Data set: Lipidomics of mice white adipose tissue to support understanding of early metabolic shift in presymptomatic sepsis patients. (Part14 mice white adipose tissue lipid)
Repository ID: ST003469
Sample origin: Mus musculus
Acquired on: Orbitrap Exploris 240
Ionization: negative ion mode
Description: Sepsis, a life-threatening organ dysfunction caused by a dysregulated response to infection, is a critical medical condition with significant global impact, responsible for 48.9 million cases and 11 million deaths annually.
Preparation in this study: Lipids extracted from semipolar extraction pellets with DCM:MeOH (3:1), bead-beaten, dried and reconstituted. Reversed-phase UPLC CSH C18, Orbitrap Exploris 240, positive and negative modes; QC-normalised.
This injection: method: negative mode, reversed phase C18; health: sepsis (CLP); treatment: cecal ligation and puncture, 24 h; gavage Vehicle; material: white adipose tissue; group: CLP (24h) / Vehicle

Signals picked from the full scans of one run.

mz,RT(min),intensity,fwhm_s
846.547,9.13,1.1e6,10
728.523,9.13,1.9e5,10
976.505,9.14,3.3e5,10
914.534,9.14,2.8e5,10
1038.477,9.15,1.7e5,10
881.608,9.18,2.1e5,18
736.527,9.18,1.8e5,12
836.580,9.18,1.5e5,11
838.559,9.21,8.4e5,11
271.921,9.21,1.6e5,64
582.510,9.22,2.1e5,9
812.581,9.23,1.5e5,16
730.299,9.26,5.4e5,5
863.568,9.26,3.1e5,9
734.294,9.26,2.0e5,5
659.470,9.27,1.9e5,7
740.328,9.28,4.9e5,6
221.025,9.29,7.1e5,137
816.575,9.29,3.4e5,10
1070.508,9.29,1.9e5,8
766.499,9.30,2.0e5,18
1003.523,9.31,3.3e5,8
1064.491,9.31,3.0e5,8
750.356,9.31,2.4e5,5
731.432,9.32,8.1e5,6
924.507,9.32,2.1e5,6
522.195,9.32,1.8e5,22
346.018,9.32,1.7e5,85
874.569,9.33,5.1e5,19
918.555,9.33,3.1e5,19
935.536,9.34,9.9e5,19
795.551,9.34,5.9e5,20
607.328,9.34,1.6e5,17
493.242,9.36,4.3e5,134
996.506,9.36,2.6e5,19
889.542,9.36,2.5e5,20
1009.554,9.37,3.8e5,19
857.540,9.37,2.7e5,19
877.215,9.37,2.3e5,10
1459.093,9.37,2.3e5,13
203.087,9.38,3.6e5,16
297.047,9.38,1.8e5,34
995.503,9.40,4.4e5,18
1458.089,9.40,2.6e5,12
1085.128,9.41,7.6e5,11
1086.129,9.42,8.8e5,10
201.148,9.42,2.3e5,12
202.079,9.43,1.0e6,22
740.523,9.44,8.0e5,11
744.553,9.45,2.8e5,6
805.501,9.45,2.6e5,12
1090.124,9.46,1.6e5,10
794.547,9.49,1.2e6,19
990.166,9.50,6.9e5,7
821.155,9.50,6.6e5,11
910.206,9.50,5.3e5,11
796.547,9.50,5.2e5,18
856.537,9.50,5.0e5,21
821.565,9.51,4.9e5,22
888.536,9.51,4.3e5,20
863.163,9.51,2.4e5,9
950.508,9.51,2.4e5,19
863.535,9.51,1.5e5,9
1010.559,9.52,2.3e5,18
1002.520,9.53,6.7e5,9
961.211,9.53,5.7e5,7
980.137,9.53,5.1e5,7
889.197,9.53,3.2e5,9
736.528,9.54,1.0e6,9
921.151,9.54,4.5e5,9
750.543,9.54,3.7e5,11
875.144,9.54,3.2e5,10
1063.489,9.54,2.4e5,9
1065.495,9.54,1.6e5,9
940.549,9.55,5.2e5,10
760.528,9.55,4.2e5,9
862.533,9.55,3.5e5,10
1070.508,9.55,2.1e5,8
595.100,9.55,1.7e5,10
956.524,9.55,1.6e5,10
1132.480,9.55,1.5e5,8
600.522,9.56,5.9e5,9
981.224,9.56,2.4e5,10
239.903,9.56,1.9e5,58
924.508,9.56,1.8e5,11
1021.198,9.56,1.7e5,9
913.581,9.57,2.6e5,7
801.127,9.57,2.4e5,10
668.508,9.59,1.8e5,8
536.504,9.61,2.5e5,8
983.224,9.61,1.9e5,10
750.624,9.62,1.5e5,9
661.369,9.64,6.6e5,7
652.473,9.65,5.4e5,10
776.584,9.65,1.9e5,11
724.528,9.67,7.9e5,13
207.976,9.68,2.4e5,138
1052.535,9.68,1.8e5,13
1086.129,9.69,5.3e5,11
984.549,9.69,3.8e5,12
